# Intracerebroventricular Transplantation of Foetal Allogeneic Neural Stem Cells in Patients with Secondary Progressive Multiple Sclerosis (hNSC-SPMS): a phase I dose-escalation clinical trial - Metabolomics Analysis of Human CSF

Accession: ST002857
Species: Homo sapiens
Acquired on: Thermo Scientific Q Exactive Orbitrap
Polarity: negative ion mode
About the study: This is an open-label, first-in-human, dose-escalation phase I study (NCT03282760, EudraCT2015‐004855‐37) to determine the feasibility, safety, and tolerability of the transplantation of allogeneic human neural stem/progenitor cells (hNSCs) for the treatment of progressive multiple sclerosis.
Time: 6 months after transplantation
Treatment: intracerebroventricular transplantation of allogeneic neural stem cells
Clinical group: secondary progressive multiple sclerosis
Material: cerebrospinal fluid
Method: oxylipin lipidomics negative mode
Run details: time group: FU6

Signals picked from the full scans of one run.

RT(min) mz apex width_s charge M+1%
5.78 581.1402 1.5e6 3 1 50
5.78 535.1345 7.2e5 2 1 52
5.78 373.0450 6.7e5 3 1 30
5.79 165.0398 3.3e7 3 1 4
5.79 149.0084 8.8e6 4 1 3
5.79 729.1779 8.0e6 2 1 65
5.79 166.0394 3.3e6 3 1 6
5.79 387.0972 2.1e6 2 1 28
5.79 209.0664 9.2e5 4 1 7
5.79 150.0080 8.7e5 4 1 6
5.79 165.2611 3.2e5 2 - -
5.79 717.1051 9.2e5 2 1 61
5.79 707.0765 6.4e5 2 1 59
5.79 731.0666 4.8e5 6 - -
5.79 641.1066 3.7e5 4 1 46
5.79 581.0490 3.5e5 4 1 58
5.81 669.1196 5.6e5 4 - -
5.81 670.1206 4.0e5 3 - -
5.81 505.0503 7.3e5 2 1 43
5.82 595.1014 4.7e6 2 1 54
5.83 223.0278 1.5e7 6 - -
5.83 239.0592 1.3e7 6 1 2
5.83 224.0270 1.9e6 6 1 9
5.83 240.0581 1.7e6 6 1 10
5.83 225.0247 1.4e6 6 1 3
5.83 671.0994 6.1e6 5 1 59
5.83 535.0981 1.8e6 2 1 47
5.85 685.1154 5.0e5 2 1 56
5.86 743.1392 8.6e6 5 - -
5.86 746.1381 2.2e6 5 - -
5.86 519.1032 3.9e5 3 1 44
5.88 789.1448 1.2e6 4 1 70
5.89 729.1780 3.9e6 3 1 63
5.90 593.1220 1.6e7 2 1 57
5.90 744.1399 6.1e6 5 - -
5.90 745.1382 4.7e6 5 - -
5.90 683.1724 2.3e6 3 1 62
5.90 747.1366 9.4e5 5 1 36
5.90 639.1279 9.0e5 2 1 58
